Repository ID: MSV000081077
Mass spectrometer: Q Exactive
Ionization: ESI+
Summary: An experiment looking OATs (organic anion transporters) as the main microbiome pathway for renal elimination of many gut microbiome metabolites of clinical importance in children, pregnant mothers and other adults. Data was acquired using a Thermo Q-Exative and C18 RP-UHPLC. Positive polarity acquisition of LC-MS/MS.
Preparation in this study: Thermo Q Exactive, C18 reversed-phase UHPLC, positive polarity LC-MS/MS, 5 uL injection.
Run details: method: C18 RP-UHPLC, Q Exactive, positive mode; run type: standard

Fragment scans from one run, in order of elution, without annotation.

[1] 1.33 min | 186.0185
67.886 | 3%
84.960 | 100%
102.970 | 15%
104.045 | 37%
125.986 | 14%
143.997 | 28%
145.050 | 4%

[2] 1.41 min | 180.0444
56.965 | 43%
97.991 | 27%
98.984 | 16%
105.034 | 100%
106.037 | 8%
113.964 | 7%
116.002 | 15%
116.966 | 3%
128.951 | 4%
131.974 | 3%
139.018 | 6%
139.981 | 13%
140.068 | 13%
156.982 | 2%

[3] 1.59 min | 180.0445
56.965 | 56%
97.991 | 37%
98.984 | 16%
105.034 | 100%
106.037 | 9%
113.964 | 8%
116.002 | 18%
128.951 | 3%
139.018 | 4%
139.982 | 13%
140.068 | 18%
146.961 | 3%
169.977 | 2%

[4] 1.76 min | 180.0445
56.965 | 63%
97.991 | 51%
98.984 | 18%
105.034 | 100%
106.037 | 9%
113.964 | 10%
116.002 | 23%
116.972 | 3%
121.065 | 2%
128.951 | 8%
139.018 | 3%
139.981 | 19%
140.068 | 17%
146.962 | 4%
152.106 | 3%

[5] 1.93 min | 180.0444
56.965 | 78%
74.097 | 2%
97.991 | 55%
98.984 | 24%
105.034 | 100%
106.037 | 8%
113.964 | 5%
116.002 | 29%
128.951 | 9%
131.974 | 2%
138.986 | 3%
139.018 | 9%
139.982 | 19%
140.068 | 30%

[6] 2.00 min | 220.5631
56.965 | 7%
74.975 | 7%
81.887 | 4%
93.021 | 4%
105.033 | 100%
111.968 | 27%
128.951 | 8%
139.963 | 20%
156.011 | 7%
157.974 | 10%
169.977 | 6%
177.033 | 18%
180.066 | 10%
180.990 | 8%
186.038 | 28%
195.045 | 7%
200.854 | 5%
215.129 | 25%

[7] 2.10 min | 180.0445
56.965 | 87%
94.871 | 2%
97.991 | 55%
98.984 | 27%
105.034 | 100%
106.037 | 5%
113.964 | 5%
115.047 | 4%
116.002 | 24%
116.972 | 5%
128.951 | 6%
139.018 | 12%
139.982 | 20%
140.069 | 21%
146.962 | 4%
167.061 | 2%

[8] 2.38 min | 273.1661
83.061 | 20%
156.011 | 7%
199.202 | 4%
222.014 | 13%
273.167 | 100%

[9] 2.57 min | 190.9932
58.062 | 4%
105.963 | 5%
110.009 | 4%
116.966 | 24%
122.019 | 17%
123.965 | 4%
128.019 | 39%
132.004 | 8%
138.986 | 4%
139.982 | 69%
144.982 | 5%
145.036 | 5%
150.014 | 50%
151.036 | 15%
167.977 | 100%
168.978 | 7%
173.031 | 5%
190.993 | 31%

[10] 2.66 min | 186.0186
64.016 | 55%
84.960 | 37%
88.022 | 13%
104.045 | 100%
117.007 | 6%
121.966 | 25%
144.982 | 11%
146.059 | 15%

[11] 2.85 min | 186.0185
58.968 | 5%
64.016 | 73%
84.960 | 40%
85.894 | 6%
88.022 | 12%
104.045 | 100%
121.966 | 43%
144.982 | 26%
146.059 | 41%

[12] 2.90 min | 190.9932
52.949 | 4%
105.963 | 6%
107.967 | 9%
110.009 | 9%
116.966 | 22%
122.019 | 10%
123.964 | 12%
128.019 | 41%
132.004 | 25%
139.982 | 71%
144.999 | 5%
150.014 | 56%
151.036 | 26%
167.977 | 100%
173.030 | 30%
190.994 | 45%

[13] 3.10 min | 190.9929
105.123 | 9%
105.963 | 11%
107.967 | 13%
110.008 | 10%
116.966 | 17%
122.019 | 11%
128.019 | 91%
130.112 | 7%
132.004 | 12%
139.982 | 85%
144.982 | 9%
146.029 | 7%
150.014 | 79%
151.035 | 63%
167.977 | 100%
168.978 | 8%
173.031 | 49%
190.993 | 43%

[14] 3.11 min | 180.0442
56.965 | 100%
97.991 | 60%
98.984 | 38%
105.034 | 51%
106.037 | 4%
113.964 | 3%
116.002 | 20%
116.972 | 10%
120.015 | 3%
128.951 | 8%
139.018 | 24%
139.988 | 7%
140.068 | 19%
146.962 | 2%
169.977 | 4%

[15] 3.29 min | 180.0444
56.965 | 100%
74.097 | 2%
97.991 | 67%
98.984 | 43%
99.092 | 2%
105.034 | 51%
113.964 | 7%
116.002 | 22%
116.972 | 6%
120.015 | 13%
120.044 | 3%
128.951 | 8%
139.018 | 30%
139.989 | 3%
140.068 | 23%
146.961 | 2%
157.029 | 3%
169.978 | 8%

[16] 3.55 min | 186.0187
55.984 | 6%
64.016 | 82%
84.960 | 28%
88.022 | 9%
102.107 | 7%
104.046 | 100%
121.966 | 72%
144.982 | 70%
146.060 | 17%

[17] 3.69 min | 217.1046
56.059 | 4%
84.960 | 5%
106.992 | 4%
125.003 | 6%
135.003 | 24%
140.002 | 4%
158.003 | 21%
174.954 | 7%
176.013 | 4%
176.972 | 4%
217.105 | 100%

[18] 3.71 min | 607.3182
65.965 | 4%
84.080 | 3%
91.054 | 4%
105.070 | 4%
114.837 | 3%
117.070 | 5%
157.956 | 3%
233.133 | 17%
249.263 | 4%
278.190 | 100%
279.193 | 26%
563.622 | 4%
575.027 | 5%

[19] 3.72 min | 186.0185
64.016 | 75%
84.960 | 16%
88.021 | 8%
104.046 | 100%
121.966 | 62%
144.138 | 10%
144.983 | 75%
146.060 | 10%

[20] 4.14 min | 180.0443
56.965 | 100%
74.097 | 2%
97.991 | 55%
98.984 | 64%
105.034 | 52%
106.036 | 3%
113.964 | 7%
116.002 | 18%
116.972 | 28%
120.015 | 13%
128.951 | 3%
131.974 | 2%
139.018 | 32%
139.988 | 34%
140.068 | 33%
154.990 | 2%
169.977 | 7%

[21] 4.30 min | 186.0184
54.037 | 5%
54.062 | 5%
57.975 | 5%
64.016 | 51%
84.960 | 9%
88.022 | 7%
103.956 | 8%
104.046 | 100%
121.966 | 69%
128.845 | 6%
144.138 | 7%
144.982 | 96%
146.059 | 26%

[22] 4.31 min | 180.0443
56.965 | 100%
97.991 | 63%
98.984 | 75%
105.034 | 52%
106.037 | 3%
113.964 | 3%
116.002 | 16%
116.972 | 29%
120.015 | 11%
120.044 | 4%
128.951 | 4%
138.055 | 3%
139.018 | 35%
139.988 | 50%
140.069 | 37%
154.990 | 2%
157.029 | 3%
169.977 | 8%

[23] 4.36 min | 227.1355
84.960 | 41%
90.977 | 26%
117.980 | 32%
128.951 | 43%
139.988 | 19%
140.996 | 25%
144.992 | 32%
146.961 | 22%
161.970 | 30%
163.002 | 53%
163.940 | 58%
169.977 | 37%
181.951 | 29%
184.986 | 52%
186.018 | 86%
186.956 | 100%
186.981 | 26%
204.967 | 23%

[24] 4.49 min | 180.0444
56.965 | 100%
74.097 | 2%
97.991 | 62%
98.962 | 3%
98.984 | 72%
105.034 | 52%
113.964 | 4%
116.002 | 19%
116.972 | 35%
120.015 | 10%
121.065 | 3%
128.951 | 3%
139.018 | 38%
139.988 | 60%
140.011 | 3%
140.068 | 30%
169.978 | 7%

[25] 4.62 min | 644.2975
268.097 | 100%
269.100 | 16%
286.107 | 34%
287.110 | 5%
314.138 | 36%
315.141 | 7%

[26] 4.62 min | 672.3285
268.097 | 100%
269.100 | 15%
286.107 | 29%
287.110 | 5%
314.138 | 45%
315.141 | 8%

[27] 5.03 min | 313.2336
63.964 | 3%
112.017 | 4%
212.837 | 3%
218.188 | 4%
221.033 | 4%
268.096 | 31%
286.108 | 9%
308.130 | 4%
313.234 | 100%

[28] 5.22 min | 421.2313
68.095 | 2%
81.063 | 2%
86.096 | 2%
93.948 | 2%
146.982 | 29%
184.074 | 32%
203.044 | 4%
221.053 | 12%
239.772 | 2%
264.266 | 2%
293.150 | 4%
294.155 | 2%
301.158 | 2%
321.143 | 26%
391.760 | 3%
412.273 | 3%
412.773 | 2%
421.232 | 100%

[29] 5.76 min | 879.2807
57.070 | 5%
116.053 | 23%
172.116 | 56%
193.916 | 4%
196.005 | 4%
294.305 | 5%
343.683 | 5%
408.357 | 5%
437.467 | 4%
471.105 | 100%
472.107 | 26%
525.593 | 5%
